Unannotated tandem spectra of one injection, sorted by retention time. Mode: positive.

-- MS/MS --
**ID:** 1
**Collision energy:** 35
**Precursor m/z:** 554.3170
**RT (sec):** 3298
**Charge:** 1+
#ProductMz, Relative intensity
254.3186, 12
289.1338, 16
309.1663, 7
355.1222, 6
483.2203, 7
501.2665, 19
519.0067, 100
527.6357, 7
536.2601, 26
536.9266, 77

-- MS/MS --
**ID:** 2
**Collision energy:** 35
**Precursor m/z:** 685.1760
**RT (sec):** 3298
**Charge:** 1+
#ProductMz, Relative intensity
206.9879, 28
208.1134, 13
271.0723, 100
272.0728, 41
317.1594, 39
318.1292, 27
369.0395, 21
370.2100, 23
433.0584, 12
668.1309, 13

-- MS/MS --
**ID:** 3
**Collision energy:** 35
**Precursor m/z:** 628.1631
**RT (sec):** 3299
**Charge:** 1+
#ProductMz, Relative intensity
289.0828, 25
332.1750, 32
340.4131, 19
341.1945, 35
398.1617, 17
452.3419, 18
459.7872, 26
590.6297, 17
609.4066, 20
610.3820, 100

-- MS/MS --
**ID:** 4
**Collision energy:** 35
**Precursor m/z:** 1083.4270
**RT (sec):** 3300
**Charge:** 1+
#ProductMz, Relative intensity
433.1806, 9
519.1214, 56
655.1779, 9
673.2074, 40
835.4669, 17
919.0077, 7
921.2822, 100
939.7275, 8
988.4089, 8
1039.1364, 21

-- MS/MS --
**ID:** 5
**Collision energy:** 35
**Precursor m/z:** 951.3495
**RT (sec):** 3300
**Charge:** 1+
#ProductMz, Relative intensity
271.1710, 12
519.0608, 50
642.2404, 10
650.9822, 4
685.0986, 8
770.2994, 5
771.5982, 20
789.3421, 8
899.7491, 14
933.0843, 100

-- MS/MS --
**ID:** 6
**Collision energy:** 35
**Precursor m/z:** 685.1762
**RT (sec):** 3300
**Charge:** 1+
#ProductMz, Relative intensity
207.0793, 27
208.0767, 15
271.1084, 100
272.2054, 46
317.1355, 35
318.2159, 27
369.0914, 21
370.2461, 20
433.0458, 14
667.8931, 10

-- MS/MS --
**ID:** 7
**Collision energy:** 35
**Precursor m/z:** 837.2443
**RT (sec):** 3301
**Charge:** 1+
#ProductMz, Relative intensity
258.0921, 5
286.0403, 12
301.0539, 100
463.0315, 9
505.1318, 4
531.1902, 4
549.1010, 90
589.1905, 7
751.1732, 3
818.8242, 3

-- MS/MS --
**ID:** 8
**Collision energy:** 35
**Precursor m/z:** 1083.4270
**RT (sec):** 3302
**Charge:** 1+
#ProductMz, Relative intensity
433.2180, 16
519.0461, 38
655.2595, 6
673.1800, 10
681.3124, 11
835.2737, 12
902.9794, 20
921.2812, 100
1053.4185, 9
1065.1421, 8

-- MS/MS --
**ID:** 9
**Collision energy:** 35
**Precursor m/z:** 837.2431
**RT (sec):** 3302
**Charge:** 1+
#ProductMz, Relative intensity
258.1266, 5
286.1378, 10
301.0412, 99
343.2421, 4
463.1190, 11
505.0610, 4
549.0590, 100
589.2174, 8
751.1395, 3
819.2250, 3

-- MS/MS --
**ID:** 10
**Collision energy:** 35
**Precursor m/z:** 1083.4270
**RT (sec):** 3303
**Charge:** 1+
#ProductMz, Relative intensity
433.1277, 20
519.1856, 38
520.3777, 20
673.4364, 13
674.3165, 34
682.3834, 12
818.7493, 17
920.9791, 22
922.3026, 100
966.8176, 18

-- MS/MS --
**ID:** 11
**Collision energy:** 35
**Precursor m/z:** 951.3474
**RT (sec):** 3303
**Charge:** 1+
#ProductMz, Relative intensity
270.9658, 19
415.2825, 16
519.2079, 50
703.3012, 26
770.0094, 14
771.2753, 42
775.2983, 14
822.6240, 20
932.4266, 21
933.1513, 100

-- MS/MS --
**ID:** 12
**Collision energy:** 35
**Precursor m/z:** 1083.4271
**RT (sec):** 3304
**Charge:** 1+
#ProductMz, Relative intensity
397.0485, 21
433.1938, 40
519.0117, 21
520.2004, 13
656.1398, 30
673.3554, 30
674.4473, 39
921.8564, 29
922.4962, 100
1040.4271, 19

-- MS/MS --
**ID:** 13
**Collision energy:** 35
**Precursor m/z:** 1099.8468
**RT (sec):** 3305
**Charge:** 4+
#ProductMz, Relative intensity
1053.2544, 32
1132.8108, 99
1167.8596, 72
1185.6124, 52
1191.3821, 27
1235.6740, 43
1278.3209, 81
1327.5963, 35
1365.0868, 100
1407.6523, 63

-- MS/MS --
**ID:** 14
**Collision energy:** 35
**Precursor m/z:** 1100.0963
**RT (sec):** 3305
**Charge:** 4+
#ProductMz, Relative intensity
1053.1401, 60
1132.9548, 84
1167.9489, 68
1185.6233, 43
1235.7740, 71
1278.3191, 100
1327.4438, 56
1365.4208, 85
1407.5109, 50
1408.2535, 45

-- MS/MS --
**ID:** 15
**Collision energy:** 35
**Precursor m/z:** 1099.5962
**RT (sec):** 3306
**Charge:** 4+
#ProductMz, Relative intensity
1052.9929, 35
1133.0557, 66
1138.9050, 35
1168.1056, 72
1185.4670, 37
1235.3597, 57
1277.8242, 67
1327.0096, 68
1364.7084, 100
1407.5652, 75

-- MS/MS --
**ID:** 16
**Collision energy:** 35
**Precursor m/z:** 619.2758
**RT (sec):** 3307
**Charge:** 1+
#ProductMz, Relative intensity
228.0799, 21
242.1110, 14
255.0968, 11
258.1881, 19
273.1398, 60
299.2333, 24
315.1336, 35
317.2254, 45
583.2507, 33
601.2548, 100

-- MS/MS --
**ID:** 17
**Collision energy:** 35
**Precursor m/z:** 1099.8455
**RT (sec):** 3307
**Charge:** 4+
#ProductMz, Relative intensity
1053.2646, 62
1132.5187, 38
1133.1221, 55
1167.9205, 69
1185.4935, 44
1235.6235, 47
1278.0759, 100
1327.1832, 59
1365.0421, 100
1407.5153, 67

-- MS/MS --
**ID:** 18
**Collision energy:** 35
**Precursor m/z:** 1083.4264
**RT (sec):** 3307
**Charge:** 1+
#ProductMz, Relative intensity
433.1973, 84
511.3998, 36
521.2851, 54
674.2426, 65
792.2606, 47
837.5236, 82
905.4592, 100
923.0118, 65
1049.2926, 45
1067.5474, 55

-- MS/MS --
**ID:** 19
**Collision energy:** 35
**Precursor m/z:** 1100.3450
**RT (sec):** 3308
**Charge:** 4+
#ProductMz, Relative intensity
1053.4866, 49
1133.0542, 100
1167.9812, 68
1185.6893, 37
1235.8677, 51
1278.9059, 59
1327.7814, 40
1364.9137, 44
1365.5640, 62
1407.9744, 77

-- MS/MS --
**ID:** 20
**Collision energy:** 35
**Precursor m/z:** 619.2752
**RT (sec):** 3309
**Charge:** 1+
#ProductMz, Relative intensity
228.0683, 18
242.0913, 14
255.0548, 12
258.1530, 16
273.1128, 62
299.1644, 20
315.2198, 30
317.1043, 40
583.3333, 28
601.2136, 100

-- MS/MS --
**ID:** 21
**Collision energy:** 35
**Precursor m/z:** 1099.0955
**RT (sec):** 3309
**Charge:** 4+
#ProductMz, Relative intensity
1053.1610, 38
1133.0383, 84
1138.8909, 28
1168.0713, 49
1185.5939, 36
1235.9951, 36
1278.1688, 60
1327.5940, 33
1365.1161, 100
1407.8085, 46

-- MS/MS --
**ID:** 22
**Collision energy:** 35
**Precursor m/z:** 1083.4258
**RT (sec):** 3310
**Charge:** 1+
#ProductMz, Relative intensity
434.9423, 15
518.9650, 28
582.5474, 22
715.8849, 17
887.0817, 15
921.2048, 28
923.2314, 100
956.6541, 24
1067.4286, 24
1073.4191, 26

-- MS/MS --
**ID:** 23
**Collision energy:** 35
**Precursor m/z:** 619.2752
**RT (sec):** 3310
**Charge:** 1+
#ProductMz, Relative intensity
228.1108, 14
273.0930, 38
274.2032, 30
300.2588, 13
315.1050, 15
316.1364, 16
317.1622, 17
318.2220, 16
584.3535, 34
602.2393, 100

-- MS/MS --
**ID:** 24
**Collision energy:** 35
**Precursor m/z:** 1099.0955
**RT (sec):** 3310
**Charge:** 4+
#ProductMz, Relative intensity
1053.2300, 53
1133.0352, 95
1168.2891, 63
1185.7571, 60
1191.5260, 25
1235.5566, 43
1278.5713, 100
1327.5238, 57
1365.4357, 76
1407.8297, 61

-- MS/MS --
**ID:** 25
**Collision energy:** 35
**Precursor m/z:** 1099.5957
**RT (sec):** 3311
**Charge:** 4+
#ProductMz, Relative intensity
1052.9902, 39
1132.7998, 63
1138.6504, 35
1167.7036, 28
1226.6215, 36
1235.1240, 31
1277.9861, 89
1327.1006, 66
1364.7736, 100
1407.3605, 78

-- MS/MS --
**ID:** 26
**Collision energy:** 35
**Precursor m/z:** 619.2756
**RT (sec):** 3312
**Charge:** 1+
#ProductMz, Relative intensity
258.2269, 13
273.1849, 37
274.1886, 35
299.2240, 13
315.1510, 18
316.1402, 21
317.1763, 20
318.2050, 22
584.3174, 35
602.2551, 100

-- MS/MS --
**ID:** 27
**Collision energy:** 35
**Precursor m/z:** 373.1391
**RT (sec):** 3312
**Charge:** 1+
#ProductMz, Relative intensity
166.0167, 10
220.0902, 12
327.2283, 2
341.1930, 100
345.1525, 7
355.0142, 64

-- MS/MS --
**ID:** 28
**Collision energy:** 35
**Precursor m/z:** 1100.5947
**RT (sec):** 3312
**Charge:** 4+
#ProductMz, Relative intensity
1053.4985, 41
1133.1279, 67
1168.0292, 47
1185.6780, 39
1236.2048, 40
1278.7390, 98
1327.7472, 49
1365.4503, 100
1407.8993, 36
1408.5253, 37

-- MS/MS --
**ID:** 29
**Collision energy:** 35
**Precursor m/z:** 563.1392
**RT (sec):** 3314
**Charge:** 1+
#ProductMz, Relative intensity
315.1375, 100
477.0458, 26
519.1135, 6
545.1458, 4

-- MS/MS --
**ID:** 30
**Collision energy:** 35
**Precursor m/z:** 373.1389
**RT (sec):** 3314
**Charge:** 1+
#ProductMz, Relative intensity
166.0354, 10
220.1039, 10
327.2691, 3
341.2044, 100
345.2278, 8
355.0675, 63

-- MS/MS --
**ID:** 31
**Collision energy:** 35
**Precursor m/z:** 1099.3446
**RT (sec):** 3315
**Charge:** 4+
#ProductMz, Relative intensity
1052.9027, 46
1132.8071, 100
1167.7690, 59
1185.5493, 43
1226.7488, 33
1235.1523, 60
1277.8541, 80
1326.8846, 59
1364.6659, 96
1407.2635, 81

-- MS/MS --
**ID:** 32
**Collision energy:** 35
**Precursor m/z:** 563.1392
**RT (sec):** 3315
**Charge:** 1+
#ProductMz, Relative intensity
271.1266, 100
315.1359, 19
316.1206, 22
317.1871, 14
403.2166, 3
433.1418, 44
477.2601, 2
478.1348, 8
479.2274, 5
547.1733, 8

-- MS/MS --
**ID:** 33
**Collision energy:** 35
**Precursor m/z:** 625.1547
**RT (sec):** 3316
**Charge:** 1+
#ProductMz, Relative intensity
177.0354, 35
195.0738, 6
287.1345, 100
309.0114, 9
317.1480, 17
329.1255, 20
339.2557, 60
395.0923, 10
606.8268, 19
607.6010, 7

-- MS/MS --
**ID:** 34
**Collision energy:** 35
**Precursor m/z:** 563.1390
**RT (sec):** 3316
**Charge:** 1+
#ProductMz, Relative intensity
315.1035, 100
477.0303, 28
519.0866, 7
545.0131, 4

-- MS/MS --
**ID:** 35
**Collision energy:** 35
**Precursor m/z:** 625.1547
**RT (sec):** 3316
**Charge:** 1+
#ProductMz, Relative intensity
177.0988, 30
287.0169, 100
288.0947, 52
329.2406, 19
330.3075, 32
339.0935, 99
340.1830, 72
396.0453, 19
607.6736, 32
608.3016, 45

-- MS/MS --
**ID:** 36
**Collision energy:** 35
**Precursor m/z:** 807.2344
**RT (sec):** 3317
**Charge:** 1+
#ProductMz, Relative intensity
253.1486, 4
271.1214, 100
288.9930, 7
433.1709, 6
475.1664, 3
501.1589, 2
519.0381, 87
559.1285, 11
721.3309, 2
789.2861, 4

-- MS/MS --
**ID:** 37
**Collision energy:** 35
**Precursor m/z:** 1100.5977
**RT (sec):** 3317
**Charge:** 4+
#ProductMz, Relative intensity
1053.4236, 63
1133.2676, 100
1168.3851, 70
1185.6233, 43
1191.8613, 44
1235.8271, 43
1278.9196, 97
1328.0941, 32
1365.7101, 93
1408.3317, 74

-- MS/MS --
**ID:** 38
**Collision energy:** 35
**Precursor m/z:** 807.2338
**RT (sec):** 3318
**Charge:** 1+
#ProductMz, Relative intensity
253.1632, 4
271.1063, 100
289.0525, 9
433.0970, 7
519.0900, 93
559.2986, 17
775.2890, 2
788.5428, 3
789.4781, 4

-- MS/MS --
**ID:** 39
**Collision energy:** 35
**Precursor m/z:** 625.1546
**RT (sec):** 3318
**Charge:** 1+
#ProductMz, Relative intensity
177.0103, 21
287.1095, 65
288.1638, 84
318.0877, 31
329.0916, 29
330.1204, 33
339.1451, 71
340.0732, 72
581.3127, 18
608.1584, 100

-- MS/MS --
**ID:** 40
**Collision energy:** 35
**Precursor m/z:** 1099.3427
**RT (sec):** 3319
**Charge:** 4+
#ProductMz, Relative intensity
980.6035, 35
1132.7947, 84
1138.7632, 33
1167.7373, 53
1185.4252, 43
1235.0083, 78
1277.9657, 100
1326.9608, 79
1364.4694, 86
1407.0760, 37

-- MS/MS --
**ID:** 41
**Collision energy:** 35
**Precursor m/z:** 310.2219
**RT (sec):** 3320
#ProductMz, Relative intensity
102.9836, 36
129.0673, 4
146.9644, 100
148.0112, 22
173.0386, 4
181.0706, 4
190.9944, 6
250.9872, 4
292.2297, 38
293.0522, 86

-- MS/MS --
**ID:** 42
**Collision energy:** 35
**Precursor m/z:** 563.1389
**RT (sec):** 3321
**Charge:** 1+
#ProductMz, Relative intensity
315.1649, 100
316.1536, 34
477.0580, 27
478.0568, 13
519.1569, 7
520.1246, 3
545.0645, 3
546.1277, 3

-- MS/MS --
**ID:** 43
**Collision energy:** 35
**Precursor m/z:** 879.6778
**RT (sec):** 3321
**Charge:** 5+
#ProductMz, Relative intensity
761.9105, 39
790.0743, 35
818.3281, 67
850.0184, 62
889.5231, 29
917.4509, 44
966.4564, 42
995.7953, 100
1024.1277, 74
1095.2041, 67

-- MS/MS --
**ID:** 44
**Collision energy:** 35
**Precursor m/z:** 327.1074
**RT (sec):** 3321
#ProductMz, Relative intensity
132.9978, 14
213.2352, 8
251.0323, 28
253.0082, 7
269.1971, 14
270.2044, 29
280.8971, 7
308.2407, 10
309.2229, 100
317.7260, 13

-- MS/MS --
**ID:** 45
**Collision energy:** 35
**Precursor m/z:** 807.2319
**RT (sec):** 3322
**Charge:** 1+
#ProductMz, Relative intensity
254.0333, 5
271.0645, 100
272.0894, 57
289.0988, 19
290.3290, 8
519.0930, 68
520.1089, 94
559.2054, 11
560.2952, 13
789.8951, 21

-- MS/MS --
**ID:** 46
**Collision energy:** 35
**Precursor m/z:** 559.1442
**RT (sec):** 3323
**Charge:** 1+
#ProductMz, Relative intensity
242.8781, 15
293.2190, 41
311.1161, 100
329.1103, 57
346.9920, 31
434.3298, 14
515.3254, 70
523.0176, 40
540.4337, 15
541.2156, 38

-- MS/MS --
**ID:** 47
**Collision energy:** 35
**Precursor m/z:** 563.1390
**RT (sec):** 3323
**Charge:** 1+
#ProductMz, Relative intensity
315.1349, 100
316.1138, 32
477.0698, 27
478.1353, 12
519.1371, 8
520.1786, 2
545.1136, 4

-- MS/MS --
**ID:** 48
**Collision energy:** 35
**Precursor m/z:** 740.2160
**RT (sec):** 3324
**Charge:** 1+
#ProductMz, Relative intensity
329.2115, 29
346.9159, 72
395.0911, 33
558.8044, 100
658.5143, 25
678.0983, 26
695.3747, 30
704.1714, 39
721.8377, 38
722.7558, 32

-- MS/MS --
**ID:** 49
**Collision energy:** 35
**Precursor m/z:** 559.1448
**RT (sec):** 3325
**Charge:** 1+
#ProductMz, Relative intensity
265.1471, 19
293.1174, 23
311.1365, 100
329.1107, 40
347.1165, 37
505.1236, 11
515.4114, 59
523.1102, 17
540.5914, 25
541.2847, 37

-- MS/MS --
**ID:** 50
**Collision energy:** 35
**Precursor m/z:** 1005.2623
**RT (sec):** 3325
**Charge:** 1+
#ProductMz, Relative intensity
519.1724, 15
703.2039, 3
704.6944, 2
975.0281, 100
987.0912, 9

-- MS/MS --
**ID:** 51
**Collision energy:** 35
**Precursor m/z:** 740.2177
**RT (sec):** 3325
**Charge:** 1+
#ProductMz, Relative intensity
311.0537, 26
347.0284, 100
395.1202, 17
413.0325, 15
558.8219, 91
577.9057, 18
592.9310, 21
616.5269, 26
704.6747, 27
722.3387, 44

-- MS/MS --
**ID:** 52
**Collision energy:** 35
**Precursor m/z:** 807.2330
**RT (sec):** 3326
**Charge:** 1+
#ProductMz, Relative intensity
253.1240, 11
271.1021, 77
272.0898, 55
289.1375, 25
290.1908, 9
433.0790, 8
434.1671, 9
519.1013, 45
520.1751, 100
560.2637, 15

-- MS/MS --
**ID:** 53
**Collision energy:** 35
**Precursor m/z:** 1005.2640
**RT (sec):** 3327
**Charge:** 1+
#ProductMz, Relative intensity
337.0444, 2
439.1606, 3
519.1193, 15
703.1759, 2
975.0554, 100
986.9441, 8
989.9702, 3

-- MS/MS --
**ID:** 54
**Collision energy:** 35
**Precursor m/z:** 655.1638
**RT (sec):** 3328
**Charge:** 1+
#ProductMz, Relative intensity
317.2057, 100
339.1882, 48
359.1233, 35
425.0587, 16
436.0336, 4
491.0754, 5
492.5508, 4
520.2696, 4
636.5119, 8
637.2629, 18

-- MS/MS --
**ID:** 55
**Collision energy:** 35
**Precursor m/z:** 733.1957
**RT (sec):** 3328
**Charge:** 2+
#ProductMz, Relative intensity
271.0953, 100
367.2093, 5
433.0228, 9
519.1461, 74
681.0628, 6
690.2283, 9
699.2640, 12
714.1692, 5
929.1345, 6
947.0829, 25

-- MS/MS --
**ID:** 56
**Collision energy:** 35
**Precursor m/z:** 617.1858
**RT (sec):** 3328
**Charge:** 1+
#ProductMz, Relative intensity
296.9245, 7
315.3726, 6
436.3713, 9
454.1207, 15
555.2869, 8
569.1675, 6
571.2828, 12
573.2358, 12
589.3593, 11
599.2598, 100

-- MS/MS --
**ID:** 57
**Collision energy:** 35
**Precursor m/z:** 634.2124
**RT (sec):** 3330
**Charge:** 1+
#ProductMz, Relative intensity
271.0707, 4
291.2501, 14
434.8264, 4
452.4993, 53
453.1148, 93
519.6303, 5
572.3588, 7
598.2214, 5
615.4335, 51
616.3983, 100

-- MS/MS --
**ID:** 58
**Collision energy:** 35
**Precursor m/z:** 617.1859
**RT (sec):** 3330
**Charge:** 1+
#ProductMz, Relative intensity
454.3338, 13
479.4402, 4
508.1323, 4
555.3658, 11
570.9688, 7
573.3256, 12
581.2554, 8
585.3334, 4
589.1497, 12
599.2418, 100

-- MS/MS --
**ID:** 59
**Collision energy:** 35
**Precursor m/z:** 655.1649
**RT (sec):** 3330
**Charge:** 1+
#ProductMz, Relative intensity
271.1347, 4
272.1905, 3
317.1796, 100
339.1472, 50
359.1620, 34
425.1713, 8
491.1228, 9
619.0629, 4
636.5322, 8
637.2265, 15

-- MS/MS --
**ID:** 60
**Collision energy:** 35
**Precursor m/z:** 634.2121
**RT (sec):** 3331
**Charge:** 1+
#ProductMz, Relative intensity
270.9009, 15
291.0171, 20
309.0007, 6
434.9669, 6
452.2740, 27
453.0692, 100
571.1724, 4
572.1582, 6
615.3423, 39
616.5035, 95

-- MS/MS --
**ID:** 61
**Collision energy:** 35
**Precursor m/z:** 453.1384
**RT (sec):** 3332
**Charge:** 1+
#ProductMz, Relative intensity
146.9318, 100
164.9788, 5
230.9139, 8
254.9357, 4
271.2041, 8
291.1010, 54
309.1208, 12
351.1484, 12
434.3355, 6
435.3474, 22

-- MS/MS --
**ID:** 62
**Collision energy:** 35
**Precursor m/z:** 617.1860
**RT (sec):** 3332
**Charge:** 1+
#ProductMz, Relative intensity
303.2186, 11
430.9387, 10
455.2437, 20
471.2596, 12
557.7092, 11
574.5191, 14
580.4505, 10
582.3412, 20
590.2017, 15
600.2527, 100

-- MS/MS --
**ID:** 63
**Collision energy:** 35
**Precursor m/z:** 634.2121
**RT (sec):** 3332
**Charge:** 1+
#ProductMz, Relative intensity
255.1589, 69
271.0016, 32
291.1738, 12
301.1483, 18
453.3285, 22
454.0110, 35
503.0441, 57
573.2277, 9
591.3657, 17
617.3774, 100

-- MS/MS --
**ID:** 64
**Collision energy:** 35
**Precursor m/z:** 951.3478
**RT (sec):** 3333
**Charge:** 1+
#ProductMz, Relative intensity
271.1028, 43
272.1005, 18
519.1260, 86
520.1697, 100
643.3356, 12
686.2969, 11
703.4006, 8
704.3530, 9
772.4935, 21
934.3521, 42

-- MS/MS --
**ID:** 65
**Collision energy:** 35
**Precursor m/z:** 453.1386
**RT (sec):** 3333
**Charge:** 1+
#ProductMz, Relative intensity
147.0235, 100
165.0358, 10
186.9938, 6
231.0651, 4
254.9990, 4
291.0783, 63
309.0162, 14
351.1726, 13
417.1790, 6
435.2725, 15

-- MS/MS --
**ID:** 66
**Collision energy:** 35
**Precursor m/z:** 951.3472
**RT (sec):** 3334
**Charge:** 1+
#ProductMz, Relative intensity
271.0487, 36
313.1836, 2
349.1139, 2
433.0841, 7
519.0666, 100
685.3415, 5
703.3149, 7
932.8052, 4
933.4209, 8

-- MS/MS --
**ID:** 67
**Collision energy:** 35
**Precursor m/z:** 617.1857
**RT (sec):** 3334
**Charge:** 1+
#ProductMz, Relative intensity
300.2985, 7
302.9688, 8
315.3057, 8
361.2514, 6
455.0805, 27
467.3759, 8
556.1957, 8
570.3701, 10
582.3611, 13
600.3329, 100

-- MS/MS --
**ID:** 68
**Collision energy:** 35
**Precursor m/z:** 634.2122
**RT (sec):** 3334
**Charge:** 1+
#ProductMz, Relative intensity
255.1250, 64
271.1110, 47
301.0450, 26
432.9169, 12
453.7037, 17
471.3671, 10
503.1417, 100
549.2939, 11
591.2519, 12
617.2730, 70

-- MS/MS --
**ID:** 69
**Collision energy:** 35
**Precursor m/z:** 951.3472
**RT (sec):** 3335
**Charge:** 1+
#ProductMz, Relative intensity
271.1635, 42
272.1819, 22
434.1388, 7
519.1198, 92
520.1507, 100
643.3498, 8
686.2949, 13
704.2689, 10
772.3085, 11
934.1585, 29

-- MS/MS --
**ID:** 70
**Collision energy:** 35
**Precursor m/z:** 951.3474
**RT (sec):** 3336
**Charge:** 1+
#ProductMz, Relative intensity
271.0563, 28
433.1326, 7
475.0178, 2
519.1942, 100
685.4248, 5
703.2968, 7
915.0715, 2
933.3013, 11

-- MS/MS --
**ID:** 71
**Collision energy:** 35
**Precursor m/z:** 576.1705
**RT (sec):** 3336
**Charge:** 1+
#ProductMz, Relative intensity
395.0513, 100
557.1228, 3
557.7233, 10
558.6109, 33

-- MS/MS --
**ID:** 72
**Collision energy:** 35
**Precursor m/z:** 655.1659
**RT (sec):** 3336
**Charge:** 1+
#ProductMz, Relative intensity
317.1067, 100
318.1300, 88
339.0710, 53
340.1033, 67
359.1234, 73
360.1626, 61
425.2637, 26
492.1326, 44
637.6205, 42
638.2552, 77

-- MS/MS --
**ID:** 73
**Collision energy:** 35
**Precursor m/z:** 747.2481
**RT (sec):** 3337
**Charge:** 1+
#ProductMz, Relative intensity
271.1283, 100
433.0144, 58
585.2271, 13

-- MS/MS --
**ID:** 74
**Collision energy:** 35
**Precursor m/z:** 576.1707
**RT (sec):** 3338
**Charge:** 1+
#ProductMz, Relative intensity
395.0110, 100
557.0101, 3
557.6558, 6
558.3419, 31
559.0243, 9

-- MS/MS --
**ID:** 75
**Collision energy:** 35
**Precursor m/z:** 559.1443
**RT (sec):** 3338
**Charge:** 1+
#ProductMz, Relative intensity
311.1990, 92
312.2413, 100
330.0337, 29
348.0074, 28
395.3873, 28
498.4940, 20
515.4228, 41
516.4064, 34
542.1389, 73
550.0215, 22

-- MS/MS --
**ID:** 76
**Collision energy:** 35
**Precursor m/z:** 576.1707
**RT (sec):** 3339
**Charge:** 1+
#ProductMz, Relative intensity
268.8124, 10
395.1506, 43
396.0669, 100
422.8138, 8
495.5772, 11
536.7009, 14
558.1607, 42
558.8246, 29
559.5008, 57
562.0770, 10

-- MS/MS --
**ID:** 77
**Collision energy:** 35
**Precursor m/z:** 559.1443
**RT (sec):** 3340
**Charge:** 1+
#ProductMz, Relative intensity
266.0482, 20
311.0396, 72
312.0208, 86
324.2767, 23
469.2588, 21
506.6071, 19
515.3533, 29
524.1689, 41
541.3400, 100
542.2830, 29

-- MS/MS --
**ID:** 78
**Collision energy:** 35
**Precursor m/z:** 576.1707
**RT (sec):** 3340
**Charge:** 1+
#ProductMz, Relative intensity
301.0339, 20
395.0327, 59
396.0842, 57
442.3035, 11
503.1488, 17
540.2087, 16
541.0001, 15
541.9605, 11
559.0966, 100
560.0698, 24

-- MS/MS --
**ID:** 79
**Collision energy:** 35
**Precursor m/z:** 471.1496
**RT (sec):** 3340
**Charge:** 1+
#ProductMz, Relative intensity
452.1836, 59
453.3075, 100

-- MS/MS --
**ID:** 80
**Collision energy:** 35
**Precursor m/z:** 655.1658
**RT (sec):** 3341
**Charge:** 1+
#ProductMz, Relative intensity
317.1060, 100
318.1323, 85
339.1640, 48
340.1894, 33
359.1341, 66
360.1345, 53
426.2224, 24
492.2001, 63
620.0164, 20
638.0627, 79

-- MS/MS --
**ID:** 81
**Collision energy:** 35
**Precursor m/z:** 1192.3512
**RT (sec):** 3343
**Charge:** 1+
#ProductMz, Relative intensity
902.5249, 56
1012.5322, 94
1148.7949, 100

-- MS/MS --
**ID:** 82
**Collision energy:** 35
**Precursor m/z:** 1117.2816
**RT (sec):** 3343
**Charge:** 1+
#ProductMz, Relative intensity
449.3337, 11
585.2466, 10
587.1995, 6
617.2166, 100
830.2498, 10
856.9772, 8
897.3903, 5
945.4912, 8
953.7139, 14
1057.5266, 8

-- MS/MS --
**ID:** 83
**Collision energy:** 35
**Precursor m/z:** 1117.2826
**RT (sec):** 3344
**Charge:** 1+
#ProductMz, Relative intensity
448.9604, 19
567.1528, 20
594.1501, 22
599.4294, 97
617.1753, 100
619.3044, 28
831.6090, 34
919.8331, 38
939.6589, 22
954.6802, 70

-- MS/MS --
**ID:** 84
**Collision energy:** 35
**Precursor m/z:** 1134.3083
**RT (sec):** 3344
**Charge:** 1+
#ProductMz, Relative intensity
647.3326, 33
832.6096, 61
953.6130, 100
966.6782, 24
981.7075, 14

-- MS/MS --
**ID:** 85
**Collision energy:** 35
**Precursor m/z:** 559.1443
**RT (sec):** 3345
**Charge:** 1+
#ProductMz, Relative intensity
292.9677, 14
311.8417, 14
313.2495, 23
395.0943, 100
397.0038, 64
466.4792, 19
475.1546, 13
487.4470, 15
517.5493, 19
543.3442, 73

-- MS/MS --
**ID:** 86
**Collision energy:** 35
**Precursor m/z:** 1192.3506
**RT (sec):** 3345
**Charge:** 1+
#ProductMz, Relative intensity
1053.5535, 100
1131.4318, 45

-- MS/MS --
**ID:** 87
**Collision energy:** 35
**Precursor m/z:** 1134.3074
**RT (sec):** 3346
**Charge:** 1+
#ProductMz, Relative intensity
721.3728, 18
779.0396, 20
847.4746, 18
972.6814, 24
1045.1310, 24
1093.9141, 100
1096.6189, 18

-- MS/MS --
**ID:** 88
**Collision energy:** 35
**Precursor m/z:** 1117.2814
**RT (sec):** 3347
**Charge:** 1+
#ProductMz, Relative intensity
564.2281, 83
593.1997, 47
617.0189, 53
618.2539, 100
625.6267, 54
695.4094, 39
722.4117, 39
937.7488, 47
1099.4062, 39
1100.3884, 88

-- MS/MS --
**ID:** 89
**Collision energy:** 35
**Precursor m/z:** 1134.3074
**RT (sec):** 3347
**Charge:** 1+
#ProductMz, Relative intensity
626.4319, 50
847.5367, 22
972.3798, 100
975.0089, 38
1080.7324, 38
1091.6573, 56
1103.4065, 24
1117.0845, 54
1117.7949, 13

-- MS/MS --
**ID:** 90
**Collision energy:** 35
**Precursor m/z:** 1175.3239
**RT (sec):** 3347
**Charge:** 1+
#ProductMz, Relative intensity
639.3517, 49
1012.9425, 27
1058.6316, 75
1145.4729, 100

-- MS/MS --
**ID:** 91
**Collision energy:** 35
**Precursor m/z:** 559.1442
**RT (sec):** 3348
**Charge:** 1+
#ProductMz, Relative intensity
271.0109, 29
352.6816, 17
395.1082, 91
457.0828, 18
471.0446, 25
507.0179, 26
524.1965, 18
542.3151, 32
543.3469, 100
544.8073, 18

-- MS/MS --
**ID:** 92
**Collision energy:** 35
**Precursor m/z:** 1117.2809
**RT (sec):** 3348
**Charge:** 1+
#ProductMz, Relative intensity
420.0170, 14
528.6849, 20
571.1501, 14
617.2312, 62
618.2213, 63
780.1388, 43
955.3146, 28
1044.2852, 22
1062.9110, 100
1099.5448, 21

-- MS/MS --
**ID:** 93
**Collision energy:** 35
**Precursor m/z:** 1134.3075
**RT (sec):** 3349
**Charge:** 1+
#ProductMz, Relative intensity
564.6315, 70
577.2415, 100
645.4674, 82
699.1236, 94
936.0325, 45
1067.0515, 81
1091.9126, 75

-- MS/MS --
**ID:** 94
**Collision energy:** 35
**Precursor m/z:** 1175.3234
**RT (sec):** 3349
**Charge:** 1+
#ProductMz, Relative intensity
1088.4666, 100

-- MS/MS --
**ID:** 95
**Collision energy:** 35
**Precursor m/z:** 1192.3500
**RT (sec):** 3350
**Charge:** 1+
#ProductMz, Relative intensity
770.7839, 100
915.3105, 31
949.1392, 17
1031.6326, 41

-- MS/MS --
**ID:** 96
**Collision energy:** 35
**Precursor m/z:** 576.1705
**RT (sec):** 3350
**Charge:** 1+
#ProductMz, Relative intensity
395.0262, 100
396.0790, 26
397.1384, 31
405.1260, 11
414.0377, 24
486.9827, 15
496.0707, 73
553.0181, 12
559.9232, 13
560.6341, 42

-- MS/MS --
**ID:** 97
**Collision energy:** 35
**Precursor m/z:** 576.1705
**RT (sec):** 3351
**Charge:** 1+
#ProductMz, Relative intensity
394.9946, 100
396.1803, 34
397.1359, 34
414.0575, 26
487.0242, 29
496.1652, 74
534.9920, 9
553.0390, 10
559.6289, 24
560.6046, 63

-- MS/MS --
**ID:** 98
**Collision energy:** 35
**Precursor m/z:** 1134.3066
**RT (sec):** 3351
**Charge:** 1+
#ProductMz, Relative intensity
603.1760, 20
719.3641, 51
744.1241, 56
757.5780, 73
852.6731, 41
876.0648, 74
893.4229, 56
910.3362, 38
1002.4626, 22
1119.7115, 100

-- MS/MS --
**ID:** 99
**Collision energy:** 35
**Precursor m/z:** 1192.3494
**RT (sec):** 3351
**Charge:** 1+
#ProductMz, Relative intensity
439.2874, 33
753.3984, 14
961.9048, 23
1102.0710, 100

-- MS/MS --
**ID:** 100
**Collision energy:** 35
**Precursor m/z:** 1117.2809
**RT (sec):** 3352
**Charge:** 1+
#ProductMz, Relative intensity
492.1310, 71
617.2734, 63
619.2272, 52
847.6084, 47
930.5553, 77
938.5817, 43
957.3651, 100
1035.7993, 47
1074.8420, 43
1083.4739, 49

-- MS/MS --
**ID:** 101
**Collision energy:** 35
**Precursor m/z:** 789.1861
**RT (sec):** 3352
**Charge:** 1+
#ProductMz, Relative intensity
231.1487, 19
395.0127, 100
425.0466, 25
541.0037, 22
607.0657, 28
624.9749, 21
685.1601, 16
727.0214, 23
752.9952, 54
770.8938, 34

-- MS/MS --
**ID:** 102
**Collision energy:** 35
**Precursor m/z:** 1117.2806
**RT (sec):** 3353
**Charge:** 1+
#ProductMz, Relative intensity
316.3071, 39
329.3611, 100
409.0700, 41
600.5996, 32
728.4496, 34
804.4467, 27
830.8971, 34
954.9955, 34
1073.3956, 86
1075.5532, 32

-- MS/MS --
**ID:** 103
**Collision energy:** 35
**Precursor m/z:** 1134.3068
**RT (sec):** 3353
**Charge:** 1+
#ProductMz, Relative intensity
600.7230, 95
814.0740, 100
937.0657, 95
1071.3989, 51
1099.2783, 78
1116.8831, 46

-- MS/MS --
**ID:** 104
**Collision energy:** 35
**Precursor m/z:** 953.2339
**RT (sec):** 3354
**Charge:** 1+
#ProductMz, Relative intensity
271.1716, 19
520.2138, 19
557.3541, 25
643.3417, 37
773.6265, 12
790.6451, 24
805.7104, 15
845.4713, 24
893.4445, 12
934.4204, 100

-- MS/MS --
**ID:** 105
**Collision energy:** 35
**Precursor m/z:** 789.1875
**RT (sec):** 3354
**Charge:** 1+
#ProductMz, Relative intensity
377.0278, 22
395.2185, 100
425.1523, 28
541.0744, 26
607.0440, 34
625.0787, 18
685.1546, 30
727.1717, 33
753.1059, 54
770.9102, 51

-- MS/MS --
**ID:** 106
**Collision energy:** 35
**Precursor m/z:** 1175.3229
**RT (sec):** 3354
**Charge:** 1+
#ProductMz, Relative intensity
433.0166, 100
1013.3486, 56
1158.7761, 36

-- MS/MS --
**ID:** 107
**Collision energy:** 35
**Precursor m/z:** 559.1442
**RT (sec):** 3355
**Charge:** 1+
#ProductMz, Relative intensity
293.2298, 29
311.0831, 100
347.2039, 25
395.1545, 23
407.3599, 30
487.2187, 24
490.2454, 22
523.2375, 33
541.1287, 76
542.8177, 24

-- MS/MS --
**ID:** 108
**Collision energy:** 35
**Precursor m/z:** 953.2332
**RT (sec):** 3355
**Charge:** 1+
#ProductMz, Relative intensity
507.5021, 80
604.8516, 38
643.5651, 75
678.4271, 41
790.4277, 59
935.3313, 100

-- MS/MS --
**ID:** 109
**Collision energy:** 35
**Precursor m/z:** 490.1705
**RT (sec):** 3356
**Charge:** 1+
#ProductMz, Relative intensity
271.0768, 8
272.0839, 16
308.9295, 5
343.3025, 100
472.2368, 6
473.2455, 6

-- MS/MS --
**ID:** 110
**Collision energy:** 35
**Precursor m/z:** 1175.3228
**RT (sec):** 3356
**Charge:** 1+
#ProductMz, Relative intensity
451.0547, 100
654.6440, 75
760.9414, 29

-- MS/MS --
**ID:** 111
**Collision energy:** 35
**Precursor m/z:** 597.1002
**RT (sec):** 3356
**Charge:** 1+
#ProductMz, Relative intensity
331.3300, 2
346.9128, 3
389.2122, 8
433.0465, 33
462.3192, 2
511.0823, 16
552.5336, 4
553.1563, 100
578.0342, 3
579.2866, 10

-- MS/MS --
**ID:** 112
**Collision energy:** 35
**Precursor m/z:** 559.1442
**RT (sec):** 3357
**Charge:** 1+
#ProductMz, Relative intensity
293.1900, 18
311.1237, 24
331.3089, 13
394.9922, 100
455.1205, 28
477.9257, 13
485.3840, 18
515.3918, 25
522.9534, 13
540.8271, 71

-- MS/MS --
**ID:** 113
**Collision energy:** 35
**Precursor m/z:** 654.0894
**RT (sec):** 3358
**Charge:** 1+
#ProductMz, Relative intensity
271.1045, 91
272.1924, 100
273.2072, 86
274.0787, 32
520.1556, 41
521.0623, 89
522.0925, 87
589.7814, 66
607.8842, 80
635.1901, 86

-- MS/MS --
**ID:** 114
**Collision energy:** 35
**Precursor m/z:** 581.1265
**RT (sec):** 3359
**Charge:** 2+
#ProductMz, Relative intensity
373.1895, 55
399.1194, 3
417.0377, 43
477.2267, 3
495.2449, 10
519.2502, 2
537.2484, 100

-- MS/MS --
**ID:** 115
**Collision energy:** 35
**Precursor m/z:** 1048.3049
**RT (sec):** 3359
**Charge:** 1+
#ProductMz, Relative intensity
723.7129, 26
805.7854, 100
866.6844, 66
868.4724, 28
901.3136, 18
967.4807, 21
1004.2239, 21
1014.7249, 44

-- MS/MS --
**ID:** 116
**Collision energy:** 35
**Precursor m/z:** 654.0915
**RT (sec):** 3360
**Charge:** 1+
#ProductMz, Relative intensity
271.2503, 100
272.1112, 100
273.0847, 63
519.1696, 23
520.0251, 34
521.2227, 68
522.2023, 43
607.5831, 64
634.9235, 29
636.2958, 66

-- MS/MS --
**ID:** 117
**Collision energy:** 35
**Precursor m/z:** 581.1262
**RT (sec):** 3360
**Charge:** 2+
#ProductMz, Relative intensity
209.0411, 2
373.1971, 52
391.2131, 3
399.1600, 4
417.1053, 46
477.0922, 4
495.2391, 7
537.1750, 100
563.3179, 3

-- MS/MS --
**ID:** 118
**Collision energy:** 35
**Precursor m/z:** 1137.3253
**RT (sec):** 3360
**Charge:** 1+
#ProductMz, Relative intensity
493.3207, 44
619.3322, 61
855.6840, 44
883.5189, 55
913.2194, 60
930.9683, 44
975.5859, 100
1005.3140, 50
1017.2222, 31
1093.9375, 64

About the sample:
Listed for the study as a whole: Petroselinum crispum, blank sample
Acquired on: LTQ-FT (Thermo Fisher Scientific)
Sample: cultivar: Paramount; treatment: greenhouse grown, 34S labeled; tissue: shoot; organism: Petroselinum crispum
Project: LC-MS analysis of parsley
Accession: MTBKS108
